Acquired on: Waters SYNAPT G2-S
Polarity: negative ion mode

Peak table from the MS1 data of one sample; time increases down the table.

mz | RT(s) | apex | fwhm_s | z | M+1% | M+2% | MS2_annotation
151.040 | 123 | 1.5e4 | 16 | - | - | - |
363.164 | 123 | 1.2e4 | 29 | - | - | - |
224.056 | 123 | 1.1e4 | 25 | - | - | - |
211.061 | 123 | 8.6e3 | 29 | - | - | - |
413.107 | 123 | 5.7e3 | 16 | - | - | - |
337.149 | 123 | 5.7e3 | 24 | - | - | - |
227.103 | 123 | 5.6e3 | 17 | - | - | - |
427.122 | 123 | 3.6e3 | 37 | - | - | - |
162.022 | 123 | 2.9e3 | 34 | - | - | - |
291.018 | 123 | 2.6e3 | 29 | - | - | - |
415.124 | 123 | 2.5e3 | 32 | - | - | - |
187.061 | 123 | 2.0e3 | 29 | - | - | - |
429.102 | 123 | 1.9e3 | 37 | - | - | - |
292.086 | 123 | 1.7e3 | 20 | - | - | - |
271.082 | 123 | 1.7e3 | 20 | - | - | - |
188.986 | 128 | 1.6e6 | 20 | - | - | - | C6H5O5S-
109.030 | 128 | 2.2e5 | 17 | - | - | - |
309.119 | 128 | 1.7e5 | 25 | - | - | - |
121.029 | 128 | 1.1e5 | 17 | - | - | - |
303.017 | 128 | 1.1e5 | 17 | - | - | - |
313.056 | 128 | 7.8e4 | 13 | - | - | - |
181.051 | 128 | 3.2e4 | 13 | - | - | - |
331.100 | 128 | 1.8e4 | 20 | - | - | - |
341.089 | 128 | 1.4e4 | 20 | - | - | - |
305.032 | 128 | 9.9e3 | 17 | - | - | - |
137.061 | 128 | 5.5e3 | 17 | - | - | - |
543.133 | 128 | 4.2e3 | 20 | - | - | - |
379.159 | 128 | 3.5e3 | 37 | - | - | - |
179.035 | 128 | 3.5e3 | 32 | - | - | - |
157.051 | 128 | 3.5e3 | 20 | - | - | - |
217.017 | 128 | 2.9e3 | 20 | - | - | - |
291.052 | 128 | 2.9e3 | 32 | - | - | - |
135.045 | 128 | 2.3e3 | 29 | - | - | - |
145.050 | 128 | 2.1e3 | 25 | - | - | - |
353.087 | 128 | 1.7e3 | 53 | - | - | - |
261.007 | 131 | 2.5e5 | 17 | 1 | 9 | 4 |
273.007 | 131 | 4.9e4 | 17 | - | - | - |
247.028 | 131 | 2.6e4 | 17 | - | - | - |
304.085 | 131 | 1.3e4 | 17 | - | - | - |
193.050 | 131 | 1.2e4 | 24 | - | - | - |
317.033 | 131 | 1.2e4 | 20 | - | - | - |
230.012 | 131 | 1.2e4 | 25 | - | - | - |
199.097 | 131 | 1.2e4 | 17 | - | - | - |
201.113 | 131 | 1.1e4 | 17 | - | - | - |
163.040 | 131 | 7.0e3 | 22 | - | - | - |
417.175 | 131 | 3.8e3 | 36 | - | - | - |
303.144 | 131 | 3.2e3 | 12 | - | - | - |
293.124 | 131 | 3.0e3 | 24 | - | - | - |
445.206 | 131 | 3.0e3 | 54 | - | - | - |
401.144 | 131 | 2.8e3 | 37 | 1 | 22 | - |
399.091 | 131 | 2.0e3 | 41 | - | - | - |
268.082 | 131 | 1.8e3 | 20 | - | - | - |
405.175 | 131 | 1.3e3 | 12 | - | - | - |
172.991 | 136 | 2.7e5 | 22 | - | - | - |
369.081 | 136 | 3.3e4 | 17 | - | - | - |
359.134 | 136 | 1.4e4 | 20 | 1 | 16 | - |
369.027 | 136 | 1.4e4 | 24 | - | - | - |
153.019 | 136 | 1.1e4 | 25 | - | - | - |
289.001 | 136 | 6.9e3 | 24 | - | - | - |
215.092 | 136 | 6.6e3 | 17 | - | - | - |
255.088 | 136 | 5.8e3 | 17 | - | - | - |
160.040 | 136 | 5.8e3 | 41 | - | - | - |
252.087 | 136 | 5.3e3 | 24 | - | - | - |
259.118 | 136 | 3.6e3 | 13 | - | - | - |
220.062 | 136 | 3.5e3 | 36 | - | - | - |
385.113 | 136 | 3.4e3 | 20 | - | - | - |
443.190 | 136 | 3.1e3 | 37 | - | - | - |
399.127 | 136 | 3.1e3 | 20 | - | - | - |
209.045 | 136 | 2.6e3 | 29 | - | - | - |
355.070 | 136 | 2.4e3 | 29 | - | - | - |
429.138 | 136 | 2.3e3 | 20 | - | - | - |
425.106 | 136 | 1.5e3 | 34 | - | - | - |
287.149 | 136 | 1.4e3 | 24 | - | - | - |
257.102 | 136 | 1.2e3 | 41 | - | - | - |
218.996 | 140 | 2.4e5 | 17 | - | - | - | C7H7O6S-
203.002 | 140 | 1.7e5 | 17 | - | - | - |
245.012 | 140 | 6.2e4 | 17 | - | - | - |
345.154 | 140 | 5.6e4 | 17 | 1 | 16 | - |
275.022 | 140 | 3.0e4 | 25 | 1 | 11 | - |
161.024 | 140 | 3.0e4 | 17 | - | - | - |
242.996 | 140 | 2.8e4 | 29 | - | - | - |
371.097 | 140 | 2.2e4 | 25 | 1 | 19 | - |
377.144 | 140 | 1.6e4 | 17 | - | - | - |
401.107 | 140 | 8.9e3 | 29 | - | - | - |
415.159 | 140 | 8.3e3 | 22 | 1 | 21 | - |
419.153 | 140 | 6.2e3 | 17 | - | - | - |
409.152 | 140 | 5.4e3 | 29 | - | - | - |
333.118 | 140 | 3.2e3 | 20 | - | - | - |
165.055 | 140 | 2.9e3 | 20 | - | - | - |
191.034 | 140 | 2.9e3 | 29 | - | - | - |
355.102 | 140 | 2.9e3 | 20 | - | - | - |
320.116 | 140 | 2.7e3 | 24 | - | - | - |
315.017 | 140 | 1.7e3 | 20 | - | - | - |
178.051 | 144 | 1.9e6 | 12 | 1 | 8 | - | C9H8NO3-
212.002 | 144 | 1.8e6 | 20 | 1 | 7 | - | Indoxyl sulfate, C8H7NO4S [M-H]-
263.103 | 144 | 1.6e6 | 16 | - | - | - | Phenylacetylglutamine, C13H16N2O4 [M-H]-
145.062 | 144 | 3.9e5 | 12 | - | - | - |
327.071 | 144 | 2.9e4 | 24 | - | - | - |
250.071 | 144 | 2.4e4 | 20 | - | - | - |
132.045 | 144 | 2.0e4 | 12 | - | - | - |
383.043 | 144 | 1.8e4 | 16 | 1 | 17 | - |
289.038 | 144 | 1.8e4 | 12 | - | - | - |
339.074 | 144 | 1.4e4 | 25 | - | - | - |
399.166 | 144 | 1.2e4 | 20 | 1 | 23 | - |
128.035 | 144 | 8.4e3 | 16 | - | - | - |
167.037 | 144 | 7.7e3 | 16 | - | - | - |
206.082 | 144 | 4.4e3 | 46 | - | - | - |
403.159 | 144 | 3.6e3 | 37 | 1 | 15 | - |
197.129 | 144 | 2.7e3 | 24 | - | - | - |
149.061 | 144 | 2.0e3 | 29 | - | - | - |
241.107 | 144 | 1.8e3 | 29 | - | - | - |
322.095 | 144 | 1.7e3 | 37 | - | - | - |
306.101 | 144 | 1.7e3 | 20 | - | - | - |
305.105 | 144 | 1.6e3 | 24 | - | - | - |
287.022 | 148 | 4.5e5 | 17 | - | - | - |
241.119 | 148 | 1.2e5 | 17 | 1 | 10 | - |
323.079 | 148 | 3.4e4 | 20 | - | - | - |
230.996 | 148 | 3.1e4 | 17 | - | - | - |
207.066 | 148 | 2.5e4 | 20 | - | - | - |
175.025 | 148 | 1.9e4 | 62 | - | - | - |
113.024 | 148 | 1.9e4 | 66 | - | - | - |
335.037 | 148 | 1.7e4 | 17 | - | - | - |
373.113 | 148 | 1.6e4 | 17 | 1 | 16 | - |
137.024 | 148 | 1.4e4 | 17 | - | - | - |
357.118 | 148 | 1.4e4 | 17 | - | - | - |
313.055 | 148 | 1.4e4 | 17 | - | - | - |
401.180 | 148 | 1.0e4 | 29 | 1 | 23 | - |
151.040 | 148 | 9.0e3 | 25 | - | - | - |
335.134 | 148 | 4.6e3 | 29 | - | - | - |
195.066 | 148 | 3.9e3 | 29 | - | - | - |
395.094 | 148 | 3.9e3 | 62 | - | - | - |
525.122 | 148 | 1.9e3 | 24 | - | - | - |
361.112 | 148 | 1.9e3 | 32 | - | - | - |
213.076 | 148 | 1.5e3 | 49 | - | - | - |
197.082 | 148 | 1.3e3 | 57 | - | - | - |
371.134 | 152 | 8.7e3 | 17 | - | - | - |
415.032 | 152 | 6.2e3 | 20 | - | - | - |
169.014 | 152 | 5.3e3 | 37 | - | - | - |
219.027 | 152 | 5.1e3 | 29 | - | - | - |
395.096 | 152 | 2.8e3 | 29 | - | - | - |
369.118 | 152 | 1.7e3 | 32 | - | - | - |
259.027 | 156 | 3.3e4 | 17 | - | - | - |
367.102 | 156 | 1.2e4 | 20 | - | - | - |
193.035 | 156 | 1.1e4 | 17 | - | - | - |
257.012 | 156 | 9.8e3 | 13 | - | - | - |
194.045 | 156 | 6.3e3 | 12 | - | - | - |
215.092 | 156 | 4.4e3 | 17 | - | - | - |
242.012 | 156 | 4.2e3 | 32 | - | - | - |
177.056 | 156 | 2.6e3 | 13 | - | - | - |
179.071 | 156 | 2.6e3 | 29 | - | - | - |
237.075 | 156 | 1.7e3 | 37 | - | - | - |
201.113 | 160 | 4.8e4 | 17 | - | - | - |
321.154 | 160 | 2.1e4 | 17 | - | - | - |
245.048 | 160 | 2.1e4 | 25 | - | - | - |
341.123 | 160 | 1.5e4 | 17 | - | - | - |
343.139 | 160 | 1.2e4 | 17 | - | - | - |
193.048 | 160 | 7.2e3 | 13 | - | - | - |
455.153 | 160 | 4.9e3 | 13 | - | - | - |
218.996 | 160 | 3.9e3 | 25 | - | - | - |
347.134 | 160 | 2.3e3 | 32 | - | - | - |
225.112 | 160 | 2.2e3 | 24 | - | - | - |
411.125 | 160 | 1.4e3 | 17 | - | - | - |
441.138 | 160 | 1.4e3 | 41 | - | - | - |
203.002 | 165 | 4.3e5 | 13 | - | - | - | C7H7O5S-
345.155 | 165 | 1.1e5 | 17 | 1 | 15 | - |
350.087 | 165 | 8.1e4 | 17 | 1 | 15 | - |
418.074 | 165 | 9.8e3 | 12 | - | - | - |
157.087 | 165 | 7.3e3 | 24 | - | - | - |
239.090 | 165 | 6.6e3 | 12 | - | - | - |
372.069 | 165 | 4.8e3 | 17 | - | - | - |
183.066 | 165 | 4.7e3 | 20 | - | - | - |
349.149 | 165 | 4.1e3 | 20 | - | - | - |
419.190 | 165 | 2.6e3 | 52 | - | - | - |
205.049 | 165 | 2.5e3 | 20 | - | - | - |
333.119 | 165 | 2.2e3 | 17 | - | - | - |
155.108 | 165 | 2.0e3 | 32 | - | - | - |
221.080 | 165 | 1.3e3 | 57 | - | - | - |
230.997 | 168 | 4.8e4 | 13 | - | - | - |
427.196 | 168 | 1.8e4 | 12 | 1 | 24 | - |
151.040 | 168 | 1.8e4 | 17 | - | - | - |
245.012 | 168 | 8.5e3 | 20 | - | - | - |
363.129 | 168 | 5.6e3 | 17 | - | - | - |
243.124 | 168 | 5.2e3 | 33 | - | - | - |
495.183 | 168 | 1.8e3 | 69 | - | - | - |
385.111 | 168 | 1.7e3 | 20 | - | - | - |
187.007 | 173 | 5.8e6 | 12 | 1 | 10 | - | C7H7O4S-
107.050 | 173 | 5.0e5 | 12 | 1 | 6 | - |
190.006 | 173 | 1.6e4 | 12 | - | - | - |
150.056 | 177 | 1.4e6 | 17 | - | - | - | C8H8NO2-
195.049 | 177 | 1.1e5 | 20 | - | - | - |
273.006 | 177 | 8.5e3 | 12 | - | - | - |
217.017 | 177 | 8.4e3 | 20 | - | - | - |
137.024 | 177 | 5.9e3 | 20 | - | - | - |
333.136 | 177 | 1.9e3 | 33 | - | - | - |
397.149 | 177 | 1.4e3 | 57 | - | - | - |
325.095 | 180 | 3.0e5 | 12 | 1 | 11 | - | C12H21O8S-
339.074 | 180 | 5.0e4 | 24 | - | - | - |
203.001 | 180 | 3.6e4 | 12 | - | - | - | C7H7O5S-
373.112 | 180 | 9.5e3 | 12 | - | - | - |
361.056 | 180 | 7.1e3 | 15 | - | - | - |
123.045 | 180 | 5.4e3 | 15 | - | - | - |
195.064 | 180 | 2.2e3 | 20 | - | - | - |
227.128 | 180 | 1.2e3 | 37 | - | - | - |
557.058 | 185 | 2.5e4 | 12 | - | - | - |
375.128 | 185 | 2.1e4 | 17 | - | - | - |
401.140 | 185 | 1.4e4 | 25 | - | - | - |
165.055 | 185 | 9.9e3 | 13 | - | - | - |
145.062 | 185 | 9.2e3 | 25 | - | - | - |
397.110 | 185 | 6.7e3 | 25 | - | - | - |
403.195 | 185 | 6.6e3 | 17 | 1 | 16 | - |
447.221 | 185 | 6.6e3 | 17 | - | - | - |
401.180 | 185 | 6.2e3 | 24 | - | - | - |
429.211 | 185 | 5.4e3 | 37 | 1 | 21 | - |
173.081 | 185 | 3.8e3 | 33 | - | - | - |
383.132 | 185 | 3.5e3 | 33 | - | - | - |
233.012 | 185 | 3.3e3 | 20 | - | - | - |
383.097 | 185 | 2.7e3 | 13 | - | - | - |
483.188 | 185 | 1.4e3 | 20 | - | - | - |
283.027 | 188 | 1.5e4 | 12 | - | - | - |
459.148 | 188 | 5.9e3 | 44 | - | - | - |
431.226 | 188 | 4.9e3 | 17 | - | - | - |
343.138 | 188 | 4.0e3 | 17 | - | - | - |
403.159 | 188 | 2.7e3 | 33 | 1 | 15 | - |
469.168 | 188 | 1.7e3 | 17 | - | - | - |
171.103 | 188 | 1.4e3 | 12 | - | - | - |
439.122 | 188 | 1.3e3 | 17 | - | - | - |
239.090 | 193 | 9.6e3 | 20 | - | - | - |
212.002 | 193 | 9.1e3 | 17 | - | - | - | C8H6NO4S-
219.123 | 193 | 5.6e3 | 17 | - | - | - |
478.170 | 193 | 4.2e3 | 25 | - | - | - |
357.117 | 193 | 2.9e3 | 25 | - | - | - |
349.149 | 193 | 2.6e3 | 17 | - | - | - |
265.105 | 193 | 2.2e3 | 28 | - | - | - |
445.170 | 193 | 1.3e3 | 40 | - | - | - |
172.097 | 197 | 7.7e3 | 17 | - | - | - |
297.043 | 197 | 1.7e3 | 17 | - | - | - |
405.120 | 197 | 1.4e3 | 28 | - | - | - |
407.136 | 197 | 1.4e3 | 17 | - | - | - |
363.165 | 201 | 8.5e4 | 12 | - | - | - | C16H27O9-
439.159 | 201 | 2.3e4 | 12 | 1 | 24 | - |
431.152 | 201 | 9.8e3 | 20 | - | - | - |
267.134 | 201 | 5.4e3 | 24 | - | - | - |
321.154 | 201 | 5.2e3 | 25 | - | - | - |
495.221 | 201 | 3.2e3 | 45 | - | - | - |
461.141 | 201 | 2.6e3 | 20 | - | - | - |
441.173 | 201 | 2.2e3 | 15 | - | - | - |
303.054 | 201 | 1.8e3 | 20 | - | - | - |
285.133 | 201 | 1.8e3 | 15 | - | - | - |
507.146 | 201 | 1.4e3 | 15 | - | - | - |
275.022 | 201 | 1.4e3 | 35 | - | - | - |
204.066 | 205 | 2.0e4 | 12 | - | - | - | C11H10NO3-
369.081 | 205 | 8.7e3 | 12 | - | - | - |
193.050 | 205 | 8.6e3 | 17 | - | - | - |
393.064 | 205 | 3.7e3 | 15 | - | - | - |
455.157 | 205 | 2.7e3 | 40 | 1 | 22 | - |
339.071 | 205 | 2.4e3 | 28 | - | - | - |
245.048 | 208 | 1.3e5 | 17 | - | - | - |
361.149 | 208 | 7.3e3 | 50 | 1 | 18 | - |
453.175 | 208 | 4.4e3 | 20 | - | - | - |
449.201 | 208 | 3.6e3 | 12 | - | - | - |
313.037 | 208 | 2.6e3 | 15 | - | - | - |
273.043 | 208 | 2.0e3 | 32 | - | - | - |
253.106 | 208 | 1.5e3 | 32 | - | - | - |
197.082 | 213 | 5.3e4 | 16 | - | - | - | C10H13O4-
219.064 | 213 | 3.8e4 | 13 | - | - | - |
248.096 | 213 | 1.9e4 | 25 | - | - | - |
153.092 | 213 | 1.4e4 | 13 | - | - | - |
485.204 | 213 | 5.5e3 | 20 | 1 | 13 | - |
287.050 | 213 | 4.9e3 | 13 | - | - | - |
385.185 | 213 | 4.5e3 | 20 | - | - | - |
425.180 | 213 | 4.1e3 | 16 | - | - | - |
385.149 | 213 | 2.7e3 | 20 | - | - | - |
135.045 | 213 | 2.4e3 | 16 | - | - | - |
179.071 | 213 | 1.8e3 | 20 | - | - | - |
269.139 | 213 | 1.5e3 | 25 | - | - | - |
387.201 | 217 | 1.3e4 | 12 | 1 | 18 | - |
347.169 | 217 | 3.3e3 | 20 | - | - | - |
455.188 | 217 | 2.2e3 | 12 | - | - | - |
185.082 | 217 | 1.4e3 | 16 | - | - | - |
207.064 | 221 | 6.5e3 | 20 | - | - | - |
243.123 | 221 | 5.8e3 | 16 | 1 | 17 | - |
499.183 | 221 | 3.4e3 | 16 | 1 | 18 | - |
141.092 | 221 | 2.6e3 | 20 | - | - | - |
273.006 | 221 | 2.6e3 | 12 | - | - | - |
383.097 | 221 | 1.5e3 | 12 | - | - | - |
309.043 | 221 | 1.2e3 | 32 | - | - | - |
313.092 | 225 | 5.5e3 | 28 | 1 | 17 | - |
343.139 | 225 | 4.5e3 | 32 | 1 | 22 | - |
367.103 | 225 | 3.7e3 | 25 | - | - | - |
381.117 | 225 | 3.3e3 | 32 | - | - | - |
399.165 | 225 | 3.2e3 | 25 | 1 | 27 | - |
193.050 | 225 | 2.8e3 | 16 | - | - | - |
467.154 | 225 | 1.2e3 | 16 | - | - | - |
325.094 | 230 | 1.0e4 | 20 | 1 | 21 | - |
459.150 | 230 | 9.3e3 | 28 | 1 | 24 | - |
481.131 | 230 | 5.0e3 | 32 | 1 | 20 | 9 |
447.222 | 230 | 2.8e3 | 15 | 1 | 36 | - |
386.172 | 230 | 2.1e3 | 12 | - | - | - |
229.144 | 230 | 1.3e3 | 28 | - | - | - |
283.118 | 230 | 1.2e3 | 28 | - | - | - |
345.155 | 233 | 7.1e4 | 12 | 1 | 15 | - |
413.142 | 233 | 1.0e4 | 16 | - | - | - |
137.024 | 233 | 3.1e3 | 12 | - | - | - |
397.149 | 233 | 2.6e3 | 16 | - | - | - |
263.090 | 233 | 2.0e3 | 40 | - | - | - |
377.144 | 233 | 1.9e3 | 20 | - | - | - |
549.117 | 233 | 1.8e3 | 40 | - | - | - |
453.138 | 233 | 1.5e3 | 16 | - | - | - |
197.118 | 233 | 1.4e3 | 41 | - | - | - |
449.202 | 233 | 1.4e3 | 20 | - | - | - |
359.134 | 237 | 1.0e4 | 15 | 1 | 17 | - |
183.103 | 237 | 6.0e3 | 15 | - | - | - |
427.121 | 237 | 5.4e3 | 23 | - | - | - |
245.140 | 237 | 4.3e3 | 15 | - | - | - |
247.155 | 237 | 1.9e3 | 28 | - | - | - |
267.122 | 237 | 1.9e3 | 20 | - | - | - |
473.129 | 237 | 1.8e3 | 15 | - | - | - |
495.111 | 237 | 1.3e3 | 15 | - | - | - |
217.017 | 241 | 3.6e4 | 13 | - | - | - | C8H9O5S-
479.115 | 241 | 1.4e3 | 16 | - | - | - |
401.180 | 245 | 6.5e3 | 23 | - | - | - |
383.170 | 245 | 4.3e3 | 25 | - | - | - |
483.190 | 245 | 3.7e3 | 21 | 1 | 31 | - |
457.133 | 245 | 1.6e3 | 36 | 1 | 37 | - |
130.966 | 245 | 1.6e3 | 85 | - | - | - |
345.155 | 250 | 1.1e5 | 20 | 1 | 16 | - | C16H25O8-
413.142 | 250 | 1.4e4 | 20 | - | - | - | C17H26NaO10-
241.108 | 250 | 3.6e3 | 32 | 1 | 13 | - |
265.107 | 250 | 3.5e3 | 21 | - | - | - |
375.165 | 250 | 1.3e3 | 20 | - | - | - |
447.186 | 253 | 4.9e3 | 20 | - | - | - |
469.171 | 253 | 3.6e3 | 13 | - | - | - |
485.166 | 258 | 5.5e4 | 15 | - | - | - |
187.098 | 258 | 2.7e4 | 15 | 1 | 11 | - | C9H15O4-
209.080 | 258 | 1.4e4 | 15 | 1 | 11 | - |
507.148 | 258 | 1.4e4 | 20 | - | - | - |
259.028 | 258 | 7.8e3 | 12 | - | - | - |
125.097 | 258 | 4.5e3 | 12 | - | - | - |
427.197 | 258 | 3.0e3 | 20 | - | - | - |
277.067 | 258 | 2.3e3 | 12 | - | - | - |
425.144 | 258 | 2.0e3 | 12 | - | - | - |
467.195 | 258 | 1.9e3 | 25 | 1 | 28 | - |
411.129 | 258 | 1.8e3 | 15 | 1 | 28 | - |
179.072 | 258 | 1.2e3 | 20 | - | - | - |
396.113 | 261 | 4.1e3 | 12 | - | - | - |
469.210 | 261 | 2.6e3 | 23 | 1 | 25 | - |
433.208 | 261 | 1.5e3 | 16 | - | - | - |
385.149 | 261 | 1.3e3 | 52 | 1 | 27 | - |
431.192 | 261 | 1.3e3 | 20 | - | - | - |
497.239 | 265 | 4.8e3 | 20 | - | - | - |
469.175 | 265 | 4.4e3 | 12 | 1 | 28 | 14 |
449.202 | 265 | 1.9e3 | 23 | - | - | - |
219.064 | 265 | 1.6e3 | 15 | - | - | - |
455.190 | 265 | 1.6e3 | 20 | - | - | - |
269.150 | 270 | 3.2e5 | 13 | 1 | 12 | 1 | C13H21N2O4-
495.222 | 270 | 5.5e4 | 13 | - | - | - |
337.138 | 270 | 2.1e4 | 17 | - | - | - |
145.062 | 270 | 6.1e3 | 17 | - | - | - |
243.124 | 270 | 3.7e3 | 25 | - | - | - |
389.145 | 270 | 1.7e3 | 17 | - | - | - |
345.155 | 273 | 2.6e6 | 12 | 1 | 15 | 2 | C16H25O8-
691.316 | 273 | 3.7e5 | 20 | - | - | - |
413.142 | 273 | 6.2e4 | 12 | 1 | 16 | - | C17H26NaO10-
505.168 | 273 | 1.6e4 | 28 | - | - | - |
361.150 | 273 | 5.8e3 | 21 | - | - | - |
385.186 | 273 | 3.1e3 | 17 | 1 | 23 | - |
411.202 | 273 | 3.0e3 | 17 | - | - | - |
429.211 | 273 | 2.3e3 | 40 | - | - | - |
490.078 | 273 | 2.0e3 | 23 | - | - | - |
367.137 | 273 | 1.4e3 | 21 | - | - | - |
137.025 | 278 | 4.3e4 | 12 | 1 | 9 | - | C7H5O3-
405.176 | 278 | 3.3e4 | 21 | 1 | 16 | - |
427.157 | 278 | 7.3e3 | 21 | - | - | - |
485.165 | 278 | 6.7e3 | 17 | - | - | - |
445.206 | 278 | 4.3e3 | 20 | - | - | - |
227.129 | 278 | 1.9e3 | 25 | - | - | - |
201.023 | 281 | 4.5e3 | 17 | - | - | - |
481.174 | 281 | 1.8e3 | 25 | - | - | - |
194.046 | 281 | 1.6e3 | 16 | - | - | - |
425.181 | 281 | 1.3e3 | 20 | - | - | - |
319.190 | 286 | 2.3e4 | 23 | - | - | - |
269.139 | 286 | 4.0e3 | 15 | - | - | - |
217.017 | 286 | 4.0e3 | 23 | - | - | - |
345.155 | 290 | 7.0e5 | 12 | 1 | 14 | - | C16H25O8-
413.141 | 290 | 7.5e4 | 12 | 1 | 17 | - | C17H26NaO10-
481.128 | 290 | 9.7e3 | 12 | - | - | - |
549.116 | 290 | 5.5e3 | 20 | 1 | 22 | - |
444.070 | 290 | 3.4e3 | 20 | - | - | - |
617.103 | 290 | 2.5e3 | 20 | - | - | - |
509.237 | 290 | 2.3e3 | 15 | - | - | - |
494.053 | 290 | 2.1e3 | 33 | - | - | - |
467.193 | 290 | 2.1e3 | 12 | - | - | - |
403.112 | 290 | 2.0e3 | 20 | - | - | - |
465.177 | 290 | 1.4e3 | 12 | - | - | - |
497.096 | 290 | 1.4e3 | 33 | - | - | - |
389.090 | 293 | 2.6e4 | 12 | - | - | - |
383.170 | 298 | 1.8e3 | 15 | - | - | - |
611.266 | 298 | 1.3e3 | 16 | - | - | - |
387.166 | 301 | 3.3e3 | 16 | 1 | 15 | - |
355.103 | 301 | 2.8e3 | 12 | - | - | - |
